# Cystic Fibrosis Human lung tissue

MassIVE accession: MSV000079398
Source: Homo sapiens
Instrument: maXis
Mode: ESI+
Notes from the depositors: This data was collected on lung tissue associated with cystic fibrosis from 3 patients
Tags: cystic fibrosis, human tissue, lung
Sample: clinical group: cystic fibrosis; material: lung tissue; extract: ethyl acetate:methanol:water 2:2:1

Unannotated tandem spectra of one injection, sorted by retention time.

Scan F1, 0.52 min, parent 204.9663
1. 130.0474,11%
2. 144.1014,23%
3. 145.0497,100%
4. 146.0542,13%
5. 203.0532,10%

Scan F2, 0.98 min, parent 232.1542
1. 144.1021,11%
2. 173.0806,25%
3. 232.1545,100%

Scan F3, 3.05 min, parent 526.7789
1. 216.1005,6%
2. 235.1800,22%
3. 236.1841,9%
4. 291.1436,100%
5. 292.1491,20%
6. 421.7142,8%
7. 522.0216,6%

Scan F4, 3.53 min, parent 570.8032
1. 102.0544,7%
2. 120.0801,7%
3. 129.1017,69%
4. 130.0508,8%
5. 130.0837,8%
6. 147.1105,7%
7. 175.0859,7%
8. 184.1050,6%
9. 203.0806,6%
10. 209.0859,10%
11. 213.0864,9%
12. 215.1384,16%
13. 216.1382,9%
14. 219.0809,7%
15. 226.1174,19%
16. 227.1171,8%
17. 240.1328,16%
18. 244.1254,9%
19. 247.0691,6%
20. 275.2084,11%
21. 344.1241,14%
22. 391.1942,7%
23. 459.2594,7%
24. 478.2304,7%
25. 520.2319,6%
26. 566.3001,17%
27. 568.2531,7%
28. 570.8068,100%

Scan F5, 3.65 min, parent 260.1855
1. 201.1110,26%
2. 260.1854,100%

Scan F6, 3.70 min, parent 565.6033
1. 102.0552,3%
2. 129.1019,21%
3. 130.0854,4%
4. 139.0837,3%
5. 147.1129,4%
6. 184.1075,2%
7. 185.0918,5%
8. 201.0887,3%
9. 213.0869,8%
10. 215.1394,6%
11. 226.1185,8%
12. 231.1472,3%
13. 240.1346,8%
14. 244.1302,12%
15. 247.0707,3%
16. 262.1407,8%
17. 344.1288,6%
18. 355.1648,3%
19. 390.2205,2%
20. 391.1968,3%
21. 405.2169,3%
22. 409.2099,7%
23. 415.1634,6%
24. 456.2148,3%
25. 502.2253,3%
26. 511.2381,2%
27. 544.2119,2%
28. 565.6030,100%

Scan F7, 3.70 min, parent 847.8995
1. 129.1012,43%
2. 130.1082,5%
3. 226.1172,15%
4. 227.0651,6%
5. 244.1304,9%
6. 262.1376,8%
7. 344.1295,5%
8. 355.1647,12%
9. 373.1683,6%
10. 391.1915,4%
11. 409.2079,11%
12. 537.3081,7%
13. 585.2415,5%
14. 666.3405,5%
15. 775.3618,7%
16. 784.8757,5%
17. 847.9025,100%

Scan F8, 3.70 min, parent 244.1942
1. 214.1664,16%
2. 223.1729,34%
3. 223.6757,15%
4. 244.1967,100%

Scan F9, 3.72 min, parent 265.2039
1. 109.1019,1%
2. 110.0958,1%
3. 112.1119,2%
4. 121.1029,1%
5. 140.1064,1%
6. 145.0988,1%
7. 147.1142,1%
8. 157.0998,1%
9. 159.1171,1%
10. 161.1321,1%
11. 171.1128,1%
12. 176.1409,1%
13. 183.1473,1%
14. 187.1496,1%
15. 198.1548,14%
16. 199.1629,1%
17. 205.1644,2%
18. 206.1729,5%
19. 207.1610,5%
20. 213.1620,1%
21. 214.1690,4%
22. 215.1784,1%
23. 235.1738,10%
24. 236.1761,2%
25. 244.1794,34%
26. 245.1820,3%
27. 256.1990,3%
28. 265.2040,100%

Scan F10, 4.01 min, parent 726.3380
1. 129.1030,40%
2. 201.0845,6%
3. 213.0876,6%
4. 215.1416,7%
5. 226.1177,9%
6. 227.0634,7%
7. 240.1353,24%
8. 242.1361,6%
9. 244.1266,9%
10. 294.1806,13%
11. 295.1798,7%
12. 344.1251,13%
13. 355.1677,16%
14. 405.2111,6%
15. 423.2213,6%
16. 476.2200,6%
17. 544.2086,15%
18. 545.2109,8%
19. 585.2528,7%
20. 657.2750,11%
21. 723.3627,6%
22. 724.3566,7%
23. 726.3397,100%

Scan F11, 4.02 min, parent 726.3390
1. 102.0518,3%
2. 129.1022,66%
3. 130.1049,5%
4. 213.0883,4%
5. 226.1174,20%
6. 227.1266,4%
7. 228.0661,3%
8. 240.1349,22%
9. 241.1358,7%
10. 244.1272,5%
11. 258.1414,3%
12. 277.1553,6%
13. 294.1798,19%
14. 295.1870,4%
15. 316.1301,3%
16. 332.1230,5%
17. 344.1252,10%
18. 371.2296,4%
19. 373.1663,3%
20. 415.1626,6%
21. 423.2268,7%
22. 544.2029,16%
23. 545.2177,5%
24. 546.2066,3%
25. 658.2925,4%
26. 698.2686,3%
27. 716.2933,3%
28. 726.3400,100%

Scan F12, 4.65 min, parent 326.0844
1. 184.0668,5%
2. 196.0684,6%
3. 208.0580,5%
4. 209.0615,12%
5. 226.0652,6%
6. 244.0347,18%
7. 249.0831,11%
8. 250.0822,14%
9. 255.0643,5%
10. 258.0450,5%
11. 260.0447,8%
12. 285.0603,7%
13. 285.2726,4%
14. 290.1039,13%
15. 291.1159,51%
16. 292.1165,5%
17. 310.0659,5%
18. 326.0852,100%
